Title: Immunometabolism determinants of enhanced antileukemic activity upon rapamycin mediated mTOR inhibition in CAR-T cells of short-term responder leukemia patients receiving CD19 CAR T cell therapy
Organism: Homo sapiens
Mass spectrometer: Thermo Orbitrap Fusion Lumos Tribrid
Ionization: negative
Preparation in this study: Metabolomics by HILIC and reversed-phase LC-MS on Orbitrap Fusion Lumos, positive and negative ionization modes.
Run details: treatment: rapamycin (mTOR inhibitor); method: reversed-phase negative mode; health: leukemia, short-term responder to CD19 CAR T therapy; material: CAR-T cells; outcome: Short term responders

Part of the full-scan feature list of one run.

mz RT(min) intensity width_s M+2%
609.0178 16.72 2.8e5 8 -
520.9100 16.72 2.7e5 11 -
344.9794 16.74 5.5e5 31 -
383.1894 16.74 4.0e5 6 -
317.1607 16.74 2.4e5 30 -
575.0152 16.76 4.9e5 75 -
345.1555 16.76 2.3e5 30 -
545.0431 16.76 2.1e5 8 -
239.0597 16.77 3.9e5 10 -
212.9978 16.77 2.6e5 9 -
117.0193 16.77 2.3e5 33 -
164.9969 16.77 2.2e5 13 -
329.1607 16.77 2.0e5 29 -
227.0538 16.78 3.2e5 19 -
145.0506 16.78 2.5e5 66 -
180.9731 16.79 6.2e5 21 -
384.9352 16.79 5.9e5 16 -
206.9885 16.79 4.0e5 109 -
493.4261 16.79 3.5e5 7 -
549.5252 16.79 3.4e5 18 -
245.1030 16.79 3.3e5 176 -
259.1186 16.79 3.3e5 178 -
603.0092 16.79 2.6e5 7 -
530.9896 16.79 2.6e5 3 -
591.0279 16.79 2.5e5 6 -
271.1186 16.79 2.2e5 17 -
391.1974 16.79 2.2e5 30 -
665.0060 16.79 2.0e5 5 -
403.1976 16.79 2.0e5 26 -
165.0409 16.80 3.6e5 19 -
744.5546 16.80 3.5e5 33 -
273.1342 16.80 3.4e5 161 -
700.5292 16.80 2.5e5 24 -
149.0096 16.80 2.5e5 9 -
224.9983 16.80 2.1e5 7 -
241.1082 16.80 2.0e5 16 -
253.0104 16.80 1.9e5 11 -
803.1965 16.82 4.6e5 11 57
187.0976 16.83 1.6e5 4 -
133.9236 16.84 2.0e5 16 -
287.1136 16.84 2.0e5 9 -
208.9844 16.84 1.9e5 6 -
473.2813 16.84 1.6e5 4 -
150.0561 16.84 1.6e5 9 -
201.0769 16.85 2.5e5 24 -
711.0269 16.85 1.8e5 4 -
173.0819 16.85 1.6e5 38 -
464.8787 16.87 2.8e5 5 -
398.8867 16.88 2.8e5 7 -
243.1238 16.88 1.8e5 18 -
294.9535 16.89 1.9e5 7 -
330.8993 16.90 3.9e5 10 -
196.9219 16.90 2.1e5 8 -
150.9345 16.90 1.6e5 9 -
375.1660 16.90 1.2e5 25 -
226.9661 16.91 5.3e5 8 -
262.9116 16.91 3.6e5 10 -
410.8428 16.91 3.5e5 7 -
148.9390 16.91 3.5e5 11 -
136.8946 16.91 1.9e5 14 -
412.1927 16.91 1.5e5 4 -
138.0197 16.91 1.3e5 7 -
408.8473 16.92 4.4e5 7 -
476.8344 16.92 4.2e5 9 -
544.8219 16.92 2.2e5 7 -
442.8845 16.92 1.9e5 6 -
478.8301 16.93 4.1e5 6 -
104.9289 16.93 3.5e5 10 -
390.8419 16.93 3.1e5 7 -
308.9055 16.93 3.0e5 6 -
490.7857 16.93 2.5e5 5 -
374.8966 16.93 2.3e5 6 -
488.7900 16.93 2.1e5 5 -
556.7775 16.93 1.5e5 3 -
558.7734 16.93 1.2e5 3 -
376.8927 16.93 1.1e5 4 -
344.8514 16.94 3.8e5 7 -
130.9836 16.94 3.0e5 7 -
130.9397 16.94 1.6e5 11 -
150.9164 16.94 1.6e5 7 -
193.9267 16.94 1.2e5 6 -
332.8267 16.94 1.2e5 4 -
392.8377 16.95 2.6e5 7 -
472.8130 16.95 2.0e5 4 -
177.9031 16.95 1.8e5 30 -
454.8404 16.95 1.6e5 4 -
338.8591 16.95 1.3e5 4 -
417.0366 16.95 1.1e5 9 -
647.0160 16.95 1.0e5 4 -
242.1763 16.95 9.5e4 4 -
538.8050 16.96 2.9e5 6 -
540.8007 16.96 2.3e5 5 -
460.8576 16.96 1.6e5 9 -
289.1294 16.96 1.2e5 26 -
162.9824 16.96 1.2e5 2 -
417.2130 16.96 1.1e5 4 -
633.0365 16.96 1.0e5 5 -
324.8824 16.97 4.6e5 7 -
288.9366 16.97 4.4e5 7 -
470.8175 16.97 2.4e5 6 -
164.9273 16.97 1.9e5 55 -
452.8452 16.97 1.8e5 5 -
526.8491 16.97 1.7e5 11 -
310.9312 16.98 3.6e5 18 -
392.8698 16.98 2.6e5 9 -
440.8891 16.98 1.8e5 8 -
520.8320 16.98 1.7e5 5 -
606.7930 16.98 1.1e5 4 -
304.9142 16.99 6.8e5 7 -
146.9612 16.99 5.8e5 13 -
458.8620 16.99 3.7e5 10 -
372.9013 17.00 2.4e5 9 -
588.8196 17.00 1.0e5 3 -
127.0401 17.00 9.6e4 34 -
178.9490 17.01 1.8e5 11 -
160.9355 17.01 1.4e5 23 -
337.8621 17.01 1.4e5 10 -
868.5707 17.01 1.3e5 18 -
229.1082 17.01 1.2e5 28 -
375.2024 17.01 9.9e4 23 -
599.3209 17.02 4.4e5 22 -
145.9417 17.02 2.4e5 26 -
777.5494 17.02 1.4e5 18 -
319.8896 17.02 1.4e5 12 -
477.0374 17.02 1.2e5 19 -
803.5639 17.02 1.1e5 16 -
701.5324 17.02 1.0e5 5 -
473.2810 17.02 9.4e4 24 -
243.1602 17.02 8.8e4 15 -
852.5755 17.02 3.2e5 26 -
555.0291 17.02 1.1e5 31 -
617.0254 17.02 1.0e5 4 -
844.5698 17.03 2.9e5 23 -
846.5849 17.03 2.0e5 20 -
452.4114 17.03 1.7e5 14 -
499.0404 17.03 1.2e5 8 -
357.1920 17.03 1.1e5 22 -
826.5605 17.05 3.9e5 21 -
854.5902 17.05 3.4e5 28 -
842.5550 17.05 3.2e5 21 -
818.5554 17.05 3.1e5 27 -
802.5604 17.05 2.6e5 23 -
828.5744 17.05 2.1e5 22 -
299.1500 17.05 1.5e5 32 -
447.2239 17.05 1.3e5 16 -
389.1816 17.05 1.2e5 26 -
661.0309 17.05 1.2e5 6 -
347.1712 17.05 1.2e5 20 -
716.5239 17.05 9.8e4 8 -
627.0296 17.05 9.6e4 12 -
872.5628 17.05 8.7e4 9 -
411.0269 17.05 8.6e4 6 -
189.9316 17.05 4.4e5 26 -
362.8754 17.05 3.4e5 30 -
118.9267 17.05 1.7e5 14 -
331.1764 17.05 1.2e5 29 -
257.1394 17.05 1.1e5 28 -
457.0310 17.05 8.4e4 25 -
166.0510 17.06 2.4e5 41 -
853.5788 17.06 1.8e5 19 -
232.9320 17.06 1.6e5 22 -
600.3244 17.06 1.3e5 23 -
359.1712 17.06 1.1e5 22 -
747.5661 17.07 5.1e5 19 -
776.5458 17.07 2.8e5 21 -
745.5555 17.07 2.5e5 28 -
843.5585 17.07 1.7e5 18 -
217.1081 17.07 1.5e5 27 -
431.2289 17.07 1.4e5 22 -
515.0516 17.07 1.1e5 19 -
199.0976 17.07 1.1e5 23 -
378.9183 17.08 2.4e5 24 -
561.0185 17.08 1.1e5 15 -
847.5887 17.08 1.1e5 10 -
185.0819 17.08 1.1e5 31 -
514.9965 17.08 1.0e5 19 -
367.9065 17.09 1.2e5 21 -
770.5696 17.09 1.2e5 11 -
227.0539 17.09 9.5e4 20 -
379.1561 17.09 9.3e4 11 -
208.9843 17.09 8.5e4 3 -
187.0976 17.10 1.3e5 34 -
317.1244 17.10 9.6e4 16 -
366.9835 17.10 9.1e4 6 -
505.0316 17.10 8.3e4 7 -
482.9904 17.10 8.0e4 8 -
159.0074 17.11 1.0e5 7 -
573.0196 17.11 1.0e5 27 -
402.9843 17.11 9.8e4 26 -
417.2132 17.11 8.9e4 4 -
260.9971 17.11 8.7e4 4 -
412.9873 17.11 8.4e4 5 -
749.5759 17.11 8.3e4 7 -
313.1652 17.12 1.3e5 27 -
136.8629 17.12 1.3e5 45 -
242.1762 17.12 1.1e5 23 -
461.2396 17.12 1.0e5 4 -
273.0978 17.12 1.0e5 29 -
299.9192 17.13 2.2e5 31 -
142.8967 17.13 1.1e5 49 -
